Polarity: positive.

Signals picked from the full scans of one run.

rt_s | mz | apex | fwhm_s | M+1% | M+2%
1044 | 554.553 | 9.3e1 | 10 | - | -
1044 | 650.636 | 1.1e2 | 8 | - | -
1045 | 619.575 | 8.9e1 | 9 | - | -
1045 | 622.607 | 1.2e2 | 6 | - | -
1047 | 568.568 | 1.1e2 | 5 | - | -
1047 | 538.524 | 1.0e2 | 14 | - | -
1047 | 604.568 | 1.2e2 | 7 | - | -
1047 | 596.600 | 1.1e2 | 8 | - | -
1047 | 540.534 | 8.8e1 | 13 | - | -
1048 | 644.593 | 9.6e1 | 23 | - | -
1050 | 624.627 | 1.3e2 | 13 | - | -
1050 | 578.553 | 1.4e2 | 46 | - | -
1050 | 630.581 | 9.5e1 | 40 | - | -
1050 | 658.603 | 8.5e1 | 9 | - | -
1051 | 540.542 | 1.1e2 | 9 | - | -
1051 | 646.615 | 1.0e2 | 4 | - | -
1051 | 678.666 | 8.9e1 | 16 | - | -
1051 | 524.505 | 8.7e1 | 13 | - | -
1051 | 664.647 | 9.9e1 | 10 | - | -
1051 | 568.563 | 9.8e1 | 5 | - | -
1051 | 635.603 | 8.7e1 | 11 | - | -
1052 | 632.607 | 1.1e2 | 5 | - | -
1052 | 604.564 | 1.1e2 | 17 | - | -
1052 | 536.506 | 9.7e1 | 48 | - | -
1052 | 593.565 | 9.2e1 | 27 | - | -
1052 | 638.634 | 9.6e1 | 9 | - | -
1053 | 632.598 | 1.2e2 | 16 | - | -
1053 | 662.643 | 1.1e2 | 23 | - | -
1053 | 648.623 | 1.1e2 | 7 | - | -
1054 | 582.582 | 1.1e2 | 11 | 47 | -
1054 | 610.602 | 1.1e2 | 11 | - | -
1054 | 568.567 | 8.9e1 | 11 | - | -
1054 | 621.597 | 8.7e1 | 10 | - | -
1054 | 550.522 | 1.1e2 | 17 | - | -
1057 | 171.183 | 9.9e1 | 4 | - | -
1057 | 265.958 | 9.0e1 | 19 | - | -
1058 | 226.948 | 3.1e2 | 34 | - | -
1058 | 362.922 | 1.4e2 | 13 | - | -
1058 | 566.877 | 1.6e2 | 7 | - | -
1058 | 634.864 | 1.4e2 | 8 | - | -
1058 | 838.823 | 1.3e2 | 7 | - | -
1058 | 602.546 | 9.4e1 | 9 | - | -
1058 | 974.808 | 8.8e1 | 7 | - | -
1059 | 226.946 | 3.4e2 | 4 | - | -
1059 | 770.836 | 1.4e2 | 6 | - | -
1059 | 498.894 | 1.3e2 | 12 | - | -
1059 | 906.804 | 1.1e2 | 8 | - | -
1060 | 702.851 | 1.6e2 | 10 | - | -
1060 | 552.535 | 9.8e1 | 4 | - | -
1060 | 430.906 | 2.3e2 | 19 | - | -
1061 | 621.602 | 8.5e1 | 8 | - | -
1061 | 676.648 | 1.0e2 | 7 | - | -
1062 | 596.596 | 9.8e1 | 9 | - | -
1062 | 650.642 | 1.1e2 | 18 | 51 | -
1063 | 554.547 | 8.8e1 | 9 | - | -
1063 | 576.539 | 9.7e1 | 12 | - | -
1064 | 562.522 | 9.8e1 | 4 | 55 | -
1064 | 658.610 | 8.6e1 | 12 | - | -
1064 | 610.610 | 1.2e2 | 10 | - | -
1064 | 646.611 | 1.2e2 | 12 | - | -
1064 | 630.577 | 9.3e1 | 9 | - | -
1065 | 580.570 | 1.3e2 | 5 | - | -
1065 | 616.562 | 9.0e1 | 24 | - | -
1065 | 633.594 | 8.8e1 | 4 | - | -
1065 | 595.577 | 8.6e1 | 5 | - | -
1065 | 596.596 | 9.8e1 | 4 | - | -
1065 | 548.506 | 8.8e1 | 14 | - | -
1065 | 554.555 | 8.5e1 | 3 | - | -
1066 | 592.568 | 1.3e2 | 11 | - | -
1066 | 590.551 | 1.1e2 | 22 | - | -
1066 | 568.558 | 1.0e2 | 3 | - | -
1066 | 676.647 | 9.5e1 | 3 | - | -
1066 | 636.632 | 1.3e2 | 4 | 42 | -
1066 | 604.569 | 1.2e2 | 7 | - | -
1066 | 607.580 | 9.3e1 | 15 | - | -
1066 | 674.640 | 9.3e1 | 22 | - | -
1066 | 524.503 | 8.8e1 | 6 | 46 | -
1068 | 144.979 | 2.8e2 | 9 | - | -
1068 | 540.536 | 9.9e1 | 9 | - | -
1068 | 146.976 | 1.6e2 | 3 | - | -
1068 | 103.955 | 1.0e2 | 7 | - | -
1069 | 112.010 | 6.3e2 | 2 | - | -
1069 | 490.807 | 6.3e2 | 2 | - | -
1069 | 486.809 | 2.2e2 | 3 | 26 | -
1069 | 445.790 | 1.1e2 | 2 | - | -
1069 | 149.949 | 3.7e2 | 2 | - | -
1069 | 151.949 | 2.2e2 | 2 | - | -
1069 | 153.948 | 1.8e2 | 3 | - | -
1069 | 453.780 | 1.6e2 | 3 | - | -
1070 | 111.014 | 7.6e2 | 3 | - | -
1070 | 223.985 | 1.5e2 | 3 | - | -
1070 | 270.880 | 1.4e2 | 4 | - | -
1070 | 421.787 | 1.3e2 | 3 | - | -
1070 | 243.878 | 1.1e2 | 4 | - | -
1070 | 303.881 | 1.7e2 | 3 | - | -
1070 | 172.971 | 1.1e2 | 2 | - | -
1071 | 158.956 | 4.4e2 | 3 | - | -
1071 | 128.949 | 2.2e2 | 15 | - | -
1071 | 242.883 | 1.1e2 | 7 | - | -
1072 | 241.879 | 4.2e2 | 6 | - | -
